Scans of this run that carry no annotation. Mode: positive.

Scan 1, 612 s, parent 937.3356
m/z (Th) = 175.1321 853.5881 233.1745 447.2925 737.5045 911.6270 467.3070 117.0896 554.3703 679.4622 496.3282 505.3333 612.4119 115.0767 621.4145 795.5455 583.8963 389.2498 699.4721 583.3855 554.8819 380.2440
Abund = 100 72 69 66 64 61 54 54 54 51 50 48 47 44 42 42 40 40 37 35 34 33

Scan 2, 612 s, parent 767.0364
m/z (Th) = 679.4612 621.4167 563.3812 737.4966 233.1761 447.2931 117.0903 554.3669 505.3306 389.2478 175.1328 496.3275 438.2847 612.4158 496.8280 525.3530 622.4193 612.9157 507.3163 468.3090 555.3622 641.4349
Abund = 100 91 86 76 76 72 65 65 61 60 59 58 48 45 44 44 43 38 31 31 31 31

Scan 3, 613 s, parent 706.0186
m/z (Th) = 447.2935 505.3337 679.4620 467.3090 525.3503 621.4191 233.1755 438.2870 389.2518 409.2673 563.3749 496.3291 554.3706 583.3934 117.0909 612.4139 641.4345 467.8079 175.1323 525.8529 583.8928 380.2483
Abund = 100 92 88 86 77 77 72 71 69 67 66 64 62 59 58 57 48 46 45 44 43 39

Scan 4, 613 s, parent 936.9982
m/z (Th) = 233.1745 175.1338 117.0902 447.2917 496.3284 554.3745 612.4141 409.2666 621.4211 563.3767 525.3481 679.4614 737.5000 641.4296 911.6226 795.5441 853.5869 291.2156 912.6337 505.3361 583.3901 157.1217
Abund = 100 80 73 68 68 61 59 59 59 56 55 55 53 52 51 46 45 44 43 42 39 38

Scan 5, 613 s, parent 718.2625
m/z (Th) = 679.4572 117.0902 467.3071 175.1314 525.3491 505.3314 621.4243 554.3722 447.2933 563.3714 583.3842 375.2432 612.4081 496.3261 641.4311 433.2799 233.1763 716.7342 518.3410 157.1218 438.2903 607.4023
Abund = 100 93 91 82 79 76 69 66 64 60 56 56 55 53 53 48 48 47 46 45 44 43

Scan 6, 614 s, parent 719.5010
m/z (Th) = 547.3646 175.1332 525.3461 621.4219 563.3705 431.2792 496.3284 505.3325 679.4609 447.2934 583.3933 233.1744 117.0902 409.7696 518.3399 380.2507 467.3081 460.3012 716.7316 445.2769 389.2463 467.8098
Abund = 100 95 93 89 88 85 80 78 75 74 69 63 63 63 61 60 60 59 58 57 57 57

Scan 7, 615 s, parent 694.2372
m/z (Th) = 409.2678 505.3291 233.1765 525.3568 438.2798 447.2916 190.8995 563.3825 554.3749 496.3271 583.3953 679.4583 389.2465 583.8901 554.8850 641.4361 175.1327 670.9604 525.8533 621.4352 380.2456 622.4235
Abund = 100 99 90 73 60 60 55 53 53 47 47 47 46 45 43 40 39 39 39 38 38 37

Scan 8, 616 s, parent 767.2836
m/z (Th) = 563.3773 737.5007 621.4216 505.3335 679.4655 554.3723 389.2552 233.1728 496.3249 175.1331 467.3091 612.4059 583.3904 738.5064 117.0895 447.2885 555.3699 313.1980 449.2692 525.3505 525.8500 497.3250
Abund = 100 93 74 72 70 52 52 48 47 45 41 40 38 38 38 30 30 29 28 27 27 25

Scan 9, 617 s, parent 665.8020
m/z (Th) = 621.4194 447.2936 505.3340 389.2502 563.3748 467.3058 554.8664 496.3271 409.7661 506.3369 313.2009 351.2270 448.2984 117.0933 186.1221 622.4316 175.1292 438.7975 438.2879 622.0220 564.3696 661.4485
Abund = 100 89 76 62 51 49 46 40 37 34 33 32 31 30 30 30 29 29 24 24 24 24

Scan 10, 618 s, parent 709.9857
m/z (Th) = 709.9845 496.3282 467.3085 438.2866 554.3699 679.4575 525.3495 612.4119 447.2929 583.3921 409.2666 563.3764 621.4178 525.8524 641.4322 612.9128 380.2435 496.8290 554.8717 438.7903 505.3321 641.9357
Abund = 100 47 43 41 40 37 33 33 33 33 31 31 30 29 26 25 25 24 24 23 23 23

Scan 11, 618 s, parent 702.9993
m/z (Th) = 563.3790 505.3350 679.4566 447.2909 117.0894 621.4194 233.1755 175.1320 525.3526 438.2895 389.2451 554.3653 409.2631 467.3089 583.3890 506.3324 680.4583 448.2956 331.2115 564.3792 115.0751 612.4156
Abund = 100 99 94 74 61 60 58 54 54 51 41 38 34 32 31 30 30 26 25 25 25 24

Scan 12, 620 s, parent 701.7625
m/z (Th) = 447.2916 621.4240 679.4616 175.1318 505.3310 563.3792 438.2835 117.0898 233.1729 389.2508 525.3498 467.3090 622.4185 612.4085 409.2701 438.7878 115.0715 496.3254 409.7689 506.3359 496.8293 380.2464
Abund = 100 79 70 68 68 61 51 50 47 45 44 42 41 41 37 36 36 36 34 33 32 31

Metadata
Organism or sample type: Mus musculus
Instrument: impact
Sample: method: C18 RP-UHPLC, Bruker Maxis Impact, positive ESI; health: healthy; material: caecum tissue; extract: methanol-water (1:1)
Data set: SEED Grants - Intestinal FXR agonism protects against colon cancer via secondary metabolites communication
